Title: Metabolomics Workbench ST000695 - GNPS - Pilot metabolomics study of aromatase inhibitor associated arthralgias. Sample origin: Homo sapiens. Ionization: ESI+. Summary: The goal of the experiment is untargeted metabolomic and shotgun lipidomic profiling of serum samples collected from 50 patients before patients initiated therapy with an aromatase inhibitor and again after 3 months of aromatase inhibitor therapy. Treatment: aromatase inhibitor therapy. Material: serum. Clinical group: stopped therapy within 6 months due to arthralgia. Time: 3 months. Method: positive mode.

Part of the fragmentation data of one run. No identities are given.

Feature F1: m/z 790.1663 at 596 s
m/z 490.4992=100 184.0744=41 772.7545=36 252.2648=21 185.0767=14 492.5053=14 518.5334=9 492.5255=9 508.5168=7 772.7251=5.

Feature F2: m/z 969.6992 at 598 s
m/z 195.0360=100 116.9684=6 624.5024=5 899.7070=5 648.5079=4.

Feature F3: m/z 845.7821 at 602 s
m/z 548.4744=100 574.4900=88 550.4904=82 600.5060=80 828.7146=78 572.4751=68 547.4719=65 549.4870=48 573.4872=47 546.4597=34.

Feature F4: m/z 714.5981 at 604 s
m/z 369.3505=100 714.6042=58 367.3406=15 385.3526=8 287.2727=5 551.4983=4.

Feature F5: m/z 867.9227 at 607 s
m/z 578.5205=100 579.5212=60 580.5123=36 593.6000=24 577.5059=24 554.5123=24 850.7681=22 580.5293=18 570.5671=18 184.0716=17.

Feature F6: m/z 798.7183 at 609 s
m/z 521.4573=100 495.4389=93 523.4705=84 577.5196=82 524.4656=72 549.4904=69 553.5019=56 498.4465=47 551.4976=41 525.4694=40.

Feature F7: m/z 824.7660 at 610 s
m/z 550.4811=100 549.4819=96 523.4671=80 551.4874=76 524.4666=65 578.5118=64 577.5110=61 525.4708=60 579.5157=52 526.4804=47.

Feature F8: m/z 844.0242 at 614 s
m/z 544.5458=100 572.5712=26 785.5750=17 184.0735=17 826.7806=16 826.7449=15 572.5960=12 546.5536=12 826.8302=10 570.5599=10.

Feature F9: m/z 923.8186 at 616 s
m/z 602.5204=100 906.7585=65 601.5157=55 626.5201=46 624.5032=39 576.5043=32 650.5202=24 625.5168=22 575.5016=19 623.5001=18.

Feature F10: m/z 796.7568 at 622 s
m/z 523.4698=100 551.5020=51 495.4395=11 579.5314=9.

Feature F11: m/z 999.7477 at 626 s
m/z 195.0362=100 999.7532=93 939.7485=11 982.7122=8 601.5104=7 575.4986=6 143.1200=5 957.7704=5 853.7009=5 879.7350=4.

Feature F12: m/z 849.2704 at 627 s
m/z 575.5014=100 549.4864=42 551.5021=39 577.5169=29 576.5060=13 603.5332=7 550.4901=5 552.5048=5.
